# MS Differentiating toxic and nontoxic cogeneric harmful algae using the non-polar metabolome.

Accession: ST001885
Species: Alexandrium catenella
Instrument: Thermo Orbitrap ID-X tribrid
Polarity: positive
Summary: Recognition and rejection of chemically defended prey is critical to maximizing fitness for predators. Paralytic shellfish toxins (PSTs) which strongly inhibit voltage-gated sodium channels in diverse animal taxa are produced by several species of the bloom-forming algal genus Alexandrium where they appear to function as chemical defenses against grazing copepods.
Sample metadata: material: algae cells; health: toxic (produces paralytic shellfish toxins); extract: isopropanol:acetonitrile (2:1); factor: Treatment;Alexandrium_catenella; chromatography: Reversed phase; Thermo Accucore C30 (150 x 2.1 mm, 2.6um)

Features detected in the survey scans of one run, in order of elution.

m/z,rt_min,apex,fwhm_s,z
955.816,7.00,3.9e5,8,-
1573.967,7.01,4.3e5,4,1
852.729,7.01,4.1e5,3,-
782.666,7.02,3.2e6,3,1
872.677,7.02,1.7e6,8,1
952.760,7.02,9.9e5,10,-
863.616,7.02,8.1e5,3,1
695.561,7.02,4.5e5,4,1
1428.075,7.02,4.2e5,3,-
905.764,7.02,4.1e5,3,-
796.682,7.03,2.7e6,4,1
808.703,7.03,2.3e6,4,1
941.663,7.03,2.1e6,6,1
712.588,7.03,1.5e6,4,1
758.630,7.03,1.4e6,4,1
878.781,7.03,1.2e6,4,1
832.703,7.03,7.1e5,7,1
902.745,7.03,6.9e5,9,1
892.703,7.03,6.8e5,3,1
892.797,7.03,6.6e5,4,1
928.797,7.03,5.9e5,4,1
994.843,7.03,5.5e5,7,-
869.706,7.03,5.3e5,4,-
902.781,7.03,4.0e5,2,-
1006.786,7.03,3.9e6,4,1
911.753,7.03,3.2e6,7,1
888.699,7.03,3.2e6,4,1
1020.801,7.03,2.6e6,4,1
928.739,7.03,1.3e6,4,1
942.755,7.03,1.2e6,3,1
479.392,7.03,1.2e6,15,-
924.708,7.03,8.3e5,4,-
996.801,7.03,8.1e5,4,1
947.775,7.03,5.0e5,4,-
945.737,7.03,4.3e5,7,-
980.792,7.04,2.6e6,3,1
898.692,7.04,2.1e6,4,1
952.797,7.04,1.7e6,4,1
959.732,7.04,1.1e6,4,1
966.812,7.04,1.0e6,4,1
918.718,7.04,9.7e5,6,1
1200.959,7.04,9.5e5,3,1
1906.401,7.04,7.7e5,2,1
1038.870,7.04,5.1e5,5,-
1856.384,7.04,4.8e5,4,-
1882.401,7.04,4.8e5,3,-
836.734,7.04,4.8e5,7,1
1936.368,7.04,4.3e5,3,-
913.690,7.04,4.0e5,5,-
882.718,7.05,3.9e6,4,1
978.812,7.05,2.2e6,4,1
1042.786,7.05,1.6e6,4,1
1955.413,7.05,1.2e6,3,1
1931.411,7.05,1.1e6,4,1
992.827,7.05,1.1e6,4,1
1398.936,7.05,9.3e5,3,1
918.776,7.05,8.2e5,4,1
1103.773,7.05,8.0e5,4,1
1961.372,7.05,7.8e5,3,-
1018.785,7.05,7.8e5,3,1
934.750,7.05,7.6e5,8,-
1028.770,7.05,6.7e5,3,-
1024.854,7.05,6.5e5,4,1
862.750,7.05,5.6e5,7,-
1158.818,7.05,5.2e5,3,1
988.854,7.05,4.1e5,4,-
974.724,7.06,4.2e6,3,1
1606.153,7.06,2.7e6,3,1
1013.734,7.06,2.1e6,3,-
991.758,7.06,1.7e6,4,-
834.718,7.06,6.1e5,4,-
1339.042,7.06,4.7e5,2,-
981.831,7.06,4.5e5,7,-
1960.367,7.06,4.1e5,3,-
943.204,7.06,4.0e5,6,2
1124.834,7.07,3.8e6,4,1
967.679,7.07,3.0e6,4,1
1379.106,7.07,1.1e6,3,1
1806.370,7.07,1.0e6,2,-
854.724,7.07,1.0e6,3,1
772.645,7.07,9.3e5,3,-
1829.365,7.07,9.2e5,3,1
860.734,7.07,8.6e5,5,1
1399.063,7.07,7.5e5,4,1
989.857,7.07,6.9e5,4,-
1836.329,7.07,5.7e5,2,-
1805.364,7.07,5.4e5,4,-
868.739,7.07,5.0e5,3,-
954.813,7.07,4.1e5,6,-
784.645,7.08,4.7e6,3,1
946.776,7.08,1.8e6,3,-
810.661,7.08,1.2e6,5,1
921.774,7.08,9.5e5,3,-
864.689,7.08,9.0e5,2,1
1007.652,7.08,7.0e5,4,1
810.697,7.08,6.3e5,4,1
823.664,7.08,6.0e5,4,-
915.727,7.08,4.8e5,5,-
913.768,7.08,4.8e5,8,-
944.734,7.08,4.5e5,9,-
